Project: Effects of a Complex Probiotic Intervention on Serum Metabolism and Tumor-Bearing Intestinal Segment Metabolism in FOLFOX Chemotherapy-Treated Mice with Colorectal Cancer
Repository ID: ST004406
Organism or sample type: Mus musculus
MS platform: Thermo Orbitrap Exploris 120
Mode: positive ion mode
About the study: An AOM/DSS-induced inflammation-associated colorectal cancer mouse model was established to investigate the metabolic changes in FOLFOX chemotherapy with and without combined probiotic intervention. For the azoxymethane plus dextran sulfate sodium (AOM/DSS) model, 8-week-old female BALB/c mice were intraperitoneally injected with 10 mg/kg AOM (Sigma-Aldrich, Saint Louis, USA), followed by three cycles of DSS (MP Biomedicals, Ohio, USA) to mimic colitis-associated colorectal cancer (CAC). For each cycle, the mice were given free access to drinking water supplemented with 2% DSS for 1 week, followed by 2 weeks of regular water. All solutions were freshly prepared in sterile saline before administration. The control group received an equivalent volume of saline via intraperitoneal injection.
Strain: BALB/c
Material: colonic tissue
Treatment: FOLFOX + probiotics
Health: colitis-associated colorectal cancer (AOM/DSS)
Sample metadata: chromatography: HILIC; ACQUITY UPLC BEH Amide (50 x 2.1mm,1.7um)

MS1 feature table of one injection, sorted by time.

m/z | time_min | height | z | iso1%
226.180 | 1.74 | 8.6e4 | - | -
142.035 | 1.75 | 1.1e6 | - | -
199.999 | 1.75 | 6.1e5 | - | -
548.345 | 1.75 | 3.2e5 | 2 | 59
727.515 | 1.75 | 3.1e5 | - | -
206.077 | 1.75 | 3.0e5 | - | -
761.522 | 1.75 | 2.3e5 | - | -
160.045 | 1.75 | 2.2e5 | - | -
911.483 | 1.75 | 1.4e5 | - | -
130.097 | 1.75 | 6.7e4 | - | -
494.360 | 1.76 | 8.5e5 | 1 | 28
697.525 | 1.76 | 4.9e5 | - | -
711.542 | 1.76 | 4.1e5 | - | -
78.398 | 1.76 | 3.9e5 | - | -
300.200 | 1.76 | 1.3e5 | - | -
139.018 | 1.76 | 1.1e5 | - | -
166.086 | 1.76 | 1.0e5 | - | -
202.013 | 1.76 | 9.5e4 | - | -
566.321 | 1.77 | 1.0e6 | - | -
279.079 | 1.77 | 8.9e5 | - | -
582.295 | 1.77 | 7.1e5 | - | -
201.087 | 1.77 | 3.4e5 | - | -
209.103 | 1.77 | 2.3e5 | - | -
344.279 | 1.77 | 2.1e5 | - | -
673.528 | 1.77 | 1.6e5 | - | -
184.003 | 1.78 | 1.1e6 | - | -
142.976 | 1.78 | 2.6e5 | - | -
184.045 | 1.78 | 1.5e5 | - | -
125.025 | 1.78 | 1.5e5 | - | -
147.091 | 1.78 | 1.0e5 | - | -
169.026 | 1.78 | 9.6e4 | - | -
167.048 | 1.79 | 1.0e6 | - | -
490.329 | 1.79 | 9.7e5 | - | -
502.326 | 1.79 | 8.9e5 | 1 | 25
560.311 | 1.79 | 6.6e5 | - | -
518.300 | 1.79 | 6.4e5 | - | -
504.344 | 1.79 | 5.4e5 | 1 | 32
594.449 | 1.79 | 4.4e5 | - | -
88.050 | 1.79 | 3.7e5 | - | -
510.294 | 1.79 | 2.9e5 | - | -
628.431 | 1.79 | 2.7e5 | - | -
570.860 | 1.79 | 1.7e5 | - | -
369.152 | 1.79 | 1.0e5 | - | -
199.001 | 1.81 | 8.9e5 | - | -
604.433 | 1.81 | 7.5e5 | 1 | 34
468.308 | 1.81 | 6.9e5 | - | -
530.324 | 1.81 | 6.7e5 | - | -
592.433 | 1.81 | 6.0e5 | - | -
267.072 | 1.81 | 4.9e5 | - | -
928.585 | 1.81 | 4.6e5 | - | -
602.417 | 1.81 | 4.5e5 | - | -
302.063 | 1.81 | 3.6e5 | - | -
831.693 | 1.81 | 3.4e5 | - | -
98.975 | 1.81 | 2.9e5 | - | -
159.076 | 1.81 | 2.4e5 | - | -
116.143 | 1.81 | 1.9e5 | - | -
528.307 | 1.81 | 1.7e5 | - | -
132.077 | 1.81 | 1.6e5 | - | -
180.978 | 1.81 | 1.4e5 | - | -
933.543 | 1.81 | 1.2e5 | - | -
120.966 | 1.81 | 1.0e5 | - | -
829.677 | 1.81 | 1.0e5 | - | -
275.048 | 1.81 | 1.0e5 | - | -
600.401 | 1.82 | 1.1e6 | 1 | 36
887.563 | 1.82 | 8.9e5 | 1 | 50
524.251 | 1.82 | 8.8e5 | - | -
508.277 | 1.82 | 6.8e5 | - | -
542.321 | 1.82 | 5.7e5 | - | -
478.329 | 1.82 | 5.3e5 | 1 | 35
907.528 | 1.82 | 4.9e5 | 1 | 52
266.053 | 1.82 | 4.6e5 | - | -
558.295 | 1.82 | 4.5e5 | - | -
932.619 | 1.82 | 3.9e5 | 1 | 50
625.518 | 1.82 | 3.5e5 | - | -
549.278 | 1.82 | 3.5e5 | - | -
923.502 | 1.82 | 3.5e5 | - | -
565.255 | 1.82 | 3.3e5 | - | -
947.501 | 1.82 | 2.5e5 | - | -
598.386 | 1.82 | 2.3e5 | - | -
540.225 | 1.82 | 2.3e5 | - | -
930.597 | 1.82 | 2.2e5 | - | -
540.247 | 1.82 | 2.2e5 | - | -
931.527 | 1.82 | 2.1e5 | - | -
341.156 | 1.82 | 1.9e5 | - | -
519.255 | 1.82 | 1.5e5 | - | -
179.081 | 1.82 | 1.4e5 | - | -
137.107 | 1.82 | 1.1e5 | - | -
152.118 | 1.82 | 1.0e5 | - | -
181.133 | 1.82 | 7.8e4 | - | -
518.322 | 1.83 | 1.0e6 | - | -
566.418 | 1.83 | 4.7e5 | - | -
900.557 | 1.83 | 4.7e5 | - | -
524.274 | 1.83 | 3.8e5 | - | -
89.115 | 1.83 | 3.6e5 | - | -
250.079 | 1.83 | 3.3e5 | - | -
576.237 | 1.83 | 2.7e5 | - | -
177.066 | 1.83 | 2.6e5 | - | -
231.058 | 1.83 | 2.1e5 | - | -
508.339 | 1.83 | 2.0e5 | - | -
130.065 | 1.83 | 1.7e5 | - | -
